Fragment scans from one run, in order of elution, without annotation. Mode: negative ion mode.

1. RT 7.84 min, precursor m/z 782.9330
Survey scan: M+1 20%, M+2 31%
**Top (> 50 %)** 126.9049

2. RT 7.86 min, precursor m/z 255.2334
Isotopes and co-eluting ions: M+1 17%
**Top (> 50 %)** 255.2332

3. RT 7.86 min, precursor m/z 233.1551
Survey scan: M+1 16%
**Top (> 50 %)** 233.1546
**Mid (4–15 %)** 114.1186

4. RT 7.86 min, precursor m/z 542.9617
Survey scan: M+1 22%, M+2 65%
**Top (> 50 %)** 126.9059
**High (15–50 %)** 109.6931

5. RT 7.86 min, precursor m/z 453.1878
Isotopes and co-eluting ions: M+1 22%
**Top (> 50 %)** 126.9050

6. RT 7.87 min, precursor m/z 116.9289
**Top (> 50 %)** 116.9280

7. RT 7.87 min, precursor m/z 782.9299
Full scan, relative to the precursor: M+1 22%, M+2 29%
**Top (> 50 %)** 126.9052

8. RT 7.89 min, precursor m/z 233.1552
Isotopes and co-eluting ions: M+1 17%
**Top (> 50 %)** 233.1553

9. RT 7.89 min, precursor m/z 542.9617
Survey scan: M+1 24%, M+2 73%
**Top (> 50 %)** 126.9047

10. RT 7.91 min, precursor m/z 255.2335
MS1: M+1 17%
**Top (> 50 %)** 255.2329

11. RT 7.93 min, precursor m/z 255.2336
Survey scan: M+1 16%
**Top (> 50 %)** 255.2355
**Mid (4–15 %)** 255.2244

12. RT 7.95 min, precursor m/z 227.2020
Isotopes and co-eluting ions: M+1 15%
**Top (> 50 %)** 227.2022

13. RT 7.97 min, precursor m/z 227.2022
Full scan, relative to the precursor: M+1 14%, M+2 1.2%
**Top (> 50 %)** 227.2023
**Low (≤ 4 %)** 164.9784

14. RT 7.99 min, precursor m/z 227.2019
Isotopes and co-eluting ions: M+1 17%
**Top (> 50 %)** 227.2019
**Mid (4–15 %)** 209.1906

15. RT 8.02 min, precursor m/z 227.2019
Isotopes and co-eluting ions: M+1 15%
**Top (> 50 %)** 227.2021
**Mid (4–15 %)** 112.9844

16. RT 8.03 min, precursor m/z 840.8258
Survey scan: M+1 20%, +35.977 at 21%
**Top (> 50 %)** 126.9051

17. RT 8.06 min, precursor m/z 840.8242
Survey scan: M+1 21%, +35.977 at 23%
**Top (> 50 %)** 126.9050

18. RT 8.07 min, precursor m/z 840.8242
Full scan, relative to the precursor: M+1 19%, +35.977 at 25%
**Top (> 50 %)** 126.9052

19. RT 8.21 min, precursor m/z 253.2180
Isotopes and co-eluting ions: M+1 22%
**Top (> 50 %)** 253.2184

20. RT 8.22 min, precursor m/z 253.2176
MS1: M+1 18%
**Top (> 50 %)** 253.2169
**Mid (4–15 %)** 161.0623

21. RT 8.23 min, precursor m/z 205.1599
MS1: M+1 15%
**Top (> 50 %)** 205.1602

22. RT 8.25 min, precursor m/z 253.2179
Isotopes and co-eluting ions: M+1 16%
**Top (> 50 %)** 253.2169

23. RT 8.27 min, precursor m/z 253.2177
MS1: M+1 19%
**Top (> 50 %)** 253.2171

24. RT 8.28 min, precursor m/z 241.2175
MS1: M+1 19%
**Top (> 50 %)** 241.2193

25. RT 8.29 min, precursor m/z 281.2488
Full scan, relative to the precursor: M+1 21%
**Top (> 50 %)** 281.2496

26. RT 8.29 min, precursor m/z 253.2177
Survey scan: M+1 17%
**Top (> 50 %)** 253.2170

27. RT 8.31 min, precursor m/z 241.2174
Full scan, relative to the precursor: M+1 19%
**Top (> 50 %)** 241.2175

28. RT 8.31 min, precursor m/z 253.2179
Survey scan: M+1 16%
**Top (> 50 %)** 253.2171

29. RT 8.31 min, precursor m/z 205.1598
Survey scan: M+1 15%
**Top (> 50 %)** 205.1603
**Low (≤ 4 %)** 189.1309

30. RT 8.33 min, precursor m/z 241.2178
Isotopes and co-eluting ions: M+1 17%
**Top (> 50 %)** 241.2178

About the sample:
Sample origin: Asparagopsis taxiformis
Acquired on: Bruker timsTOF
Preparation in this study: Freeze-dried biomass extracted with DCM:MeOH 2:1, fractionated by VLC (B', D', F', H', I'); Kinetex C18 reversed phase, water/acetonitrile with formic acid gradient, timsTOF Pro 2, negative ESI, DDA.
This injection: time: Winter; material: gametophyte thalli; sampling year: 2022; sample source: sample; month: 12
Project: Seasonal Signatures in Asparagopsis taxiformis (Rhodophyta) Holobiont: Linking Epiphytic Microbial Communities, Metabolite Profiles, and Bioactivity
